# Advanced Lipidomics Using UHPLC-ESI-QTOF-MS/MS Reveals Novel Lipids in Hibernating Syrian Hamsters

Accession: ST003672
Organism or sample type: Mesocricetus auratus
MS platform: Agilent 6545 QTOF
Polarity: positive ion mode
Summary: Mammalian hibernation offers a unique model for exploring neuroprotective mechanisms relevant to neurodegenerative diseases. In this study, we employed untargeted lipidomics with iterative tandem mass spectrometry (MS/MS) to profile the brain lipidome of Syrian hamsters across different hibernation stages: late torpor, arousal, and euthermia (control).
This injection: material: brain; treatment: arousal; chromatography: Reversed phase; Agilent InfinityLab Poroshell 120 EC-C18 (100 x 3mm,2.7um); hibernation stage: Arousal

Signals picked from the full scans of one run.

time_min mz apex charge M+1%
13.56 221.117 5.9e2 - -
13.56 392.355 5.4e2 - -
13.57 773.661 2.5e3 1 62
13.57 789.636 2.0e3 1 55
13.59 159.000 1.5e3 - -
13.59 792.791 1.1e3 1 68
13.59 753.707 9.7e2 - -
13.59 453.165 7.7e2 - -
13.59 866.981 6.5e2 - -
13.59 297.986 6.2e2 - -
13.59 549.972 6.0e2 - -
13.61 429.375 1.6e3 - -
13.61 457.411 5.5e2 - -
13.61 639.002 5.5e2 - -
13.61 150.127 5.4e2 - -
13.61 908.860 5.3e2 - -
13.62 794.723 4.1e3 - -
13.62 799.678 1.8e3 1 49
13.62 815.652 1.4e3 1 60
13.62 181.169 7.2e2 - -
13.62 361.222 6.0e2 - -
13.62 416.373 5.9e2 - -
13.62 912.783 5.7e2 - -
13.62 797.015 5.4e2 - -
13.64 344.228 3.1e3 - -
13.64 953.813 1.8e3 1 67
13.64 227.213 6.3e2 - -
13.64 415.274 6.0e2 - -
13.64 621.520 5.9e2 - -
13.64 760.580 5.3e2 - -
13.66 913.796 3.3e3 1 71
13.66 905.876 2.7e3 1 61
13.66 898.782 2.2e3 1 80
13.66 903.731 1.3e3 1 72
13.66 847.821 7.4e2 - -
13.66 383.330 5.6e2 - -
13.67 820.739 4.4e3 - -
13.67 825.694 1.9e3 1 58
13.67 841.667 1.8e3 1 56
13.67 919.711 1.2e3 1 72
13.67 963.813 1.0e3 - -
13.67 872.769 7.9e2 - -
13.67 365.106 6.2e2 - -
13.67 251.185 6.0e2 - -
13.67 877.724 6.0e2 - -
13.67 165.138 5.6e2 - -
13.69 721.717 2.4e3 1 53
13.69 846.754 2.0e3 - -
13.69 963.870 8.5e2 - -
13.69 629.502 8.2e2 - -
13.69 550.628 6.2e2 - -
13.69 878.861 5.3e2 - -
13.71 867.683 8.8e2 - -
13.71 851.710 8.2e2 - -
13.71 498.400 6.8e2 - -
13.71 132.139 6.6e2 - -
13.71 284.179 5.6e2 - -
13.72 227.001 8.7e2 - -
13.72 379.281 6.8e2 - -
13.74 878.823 8.4e2 - -
13.74 117.147 6.8e2 - -
13.74 217.105 6.1e2 - -
13.74 168.150 5.6e2 - -
13.76 388.254 3.2e3 - -
13.76 723.698 1.9e3 1 44
13.76 852.714 7.1e2 - -
13.76 270.999 5.7e2 - -
13.77 564.359 1.5e3 - -
13.77 890.865 1.1e3 1 72
13.77 323.163 8.9e2 - -
13.77 150.127 6.8e2 - -
13.77 351.194 6.2e2 - -
13.77 430.292 5.7e2 - -
13.77 484.384 5.6e2 - -
13.79 787.678 2.7e3 1 48
13.79 803.652 2.3e3 1 57
13.79 794.806 2.0e3 1 49
13.79 838.832 7.9e2 - -
13.79 108.081 5.9e2 - -
13.81 214.253 1.7e3 - -
13.81 813.693 1.5e3 1 53
13.81 1113.951 8.1e2 1 74
13.81 116.107 6.5e2 - -
13.81 880.825 5.4e2 - -
13.81 521.337 5.4e2 - -
13.82 726.696 1.8e3 1 45
13.82 731.651 1.7e3 1 51
13.82 537.526 1.2e3 - -
13.82 908.833 1.2e3 1 59
13.82 747.625 1.0e3 - -
13.82 242.974 8.8e2 - -
13.82 758.987 8.0e2 - -
13.82 337.179 7.6e2 - -
13.82 157.975 6.4e2 - -
13.82 922.863 5.2e2 - -
13.84 808.739 3.1e3 - -
13.84 829.667 1.2e3 1 62
13.86 932.920 1.1e3 1 72
13.86 525.015 5.5e2 - -
13.87 839.709 1.3e3 1 53
13.87 855.683 1.2e3 1 44
13.87 177.014 7.4e2 - -
13.87 947.729 7.0e2 - -
13.87 192.139 6.7e2 - -
13.87 449.035 6.5e2 - -
13.87 586.460 6.3e2 - -
13.89 901.798 2.8e3 1 70
13.89 834.754 2.3e3 - -
13.89 926.800 9.4e2 - -
13.89 185.169 9.2e2 - -
13.89 227.001 8.7e2 - -
13.89 931.757 7.3e2 - -
13.89 416.373 6.5e2 - -
13.89 120.984 6.5e2 - -
13.91 989.806 3.7e3 1 78
13.91 118.123 1.2e3 - -
13.91 927.807 1.1e3 1 56
13.91 737.714 1.1e3 - -
13.91 735.733 1.1e3 1 60
13.91 892.877 9.5e2 - -
13.91 964.874 7.2e2 - -
13.91 1019.967 5.9e2 - -
13.91 221.117 5.4e2 - -
13.92 283.011 7.2e2 - -
13.92 484.410 7.1e2 - -
13.92 393.297 6.9e2 - -
13.92 860.769 6.8e2 - -
13.92 343.130 5.9e2 - -
13.92 980.929 5.7e2 - -
13.92 215.983 5.7e2 - -
13.94 639.000 7.1e2 - -
13.94 496.984 6.2e2 - -
13.94 321.228 5.9e2 - -
13.96 456.285 1.3e3 - -
13.96 272.258 8.8e2 - -
13.96 991.901 6.1e2 1 70
13.96 320.294 5.8e2 - -
13.97 367.033 7.5e2 - -
13.97 136.112 5.5e2 - -
13.99 466.368 6.8e2 - -
13.99 109.076 6.6e2 - -
13.99 162.113 6.6e2 - -
13.99 151.122 5.9e2 - -
13.99 494.565 5.8e2 - -
13.99 270.967 5.4e2 - -
13.99 214.011 5.2e2 - -
14.01 108.081 6.3e2 - -
14.01 270.315 5.5e2 - -
14.02 817.667 4.7e3 1 53
14.02 371.163 1.7e3 - -
14.02 808.823 9.1e2 1 59
14.02 168.150 6.2e2 - -
14.02 680.479 6.1e2 - -
14.02 300.290 5.8e2 - -
14.02 736.996 5.4e2 - -
14.02 436.268 5.2e2 - -
14.04 148.097 7.6e2 - -
14.04 122.097 6.3e2 - -
14.06 900.800 3.1e3 - -
14.06 905.756 1.6e3 1 69
14.06 921.730 1.6e3 1 64
14.06 377.014 1.0e3 - -
14.06 735.547 1.0e3 - -
14.06 227.213 6.1e2 - -
14.06 256.299 6.0e2 - -
14.06 820.822 5.9e2 - -
14.06 225.133 5.6e2 - -
14.07 895.715 1.2e3 1 57
14.07 372.322 9.8e2 - -
14.07 781.737 7.9e2 - -
14.07 103.956 6.9e2 - -
14.07 181.170 5.7e2 - -
14.07 797.017 5.7e2 - -
14.07 667.643 5.6e2 - -
14.07 469.315 5.3e2 - -
14.09 822.754 4.5e3 - -
14.09 848.770 3.6e3 - -
14.09 874.785 2.2e3 - -
14.09 827.709 2.0e3 1 62
14.09 853.726 1.8e3 1 58
14.09 879.741 1.2e3 1 70
14.11 843.683 2.1e3 1 48
14.11 869.700 1.7e3 1 66
14.11 689.020 7.8e2 - -
14.11 621.520 7.0e2 - -
14.12 256.998 1.8e3 - -
14.12 585.444 7.0e2 - -
14.12 875.856 5.6e2 - -
14.14 933.907 1.8e3 1 68
14.14 750.753 7.7e2 - -
14.14 240.153 5.4e2 - -
14.16 143.125 1.2e3 - -
14.16 749.749 9.5e2 - -
14.16 271.000 6.6e2 - -
14.16 549.972 5.8e2 - -
14.17 128.126 1.3e3 - -
14.17 465.331 7.1e2 - -
14.17 963.872 6.4e2 - -
14.17 228.195 5.9e2 - -
14.17 760.579 5.5e2 - -
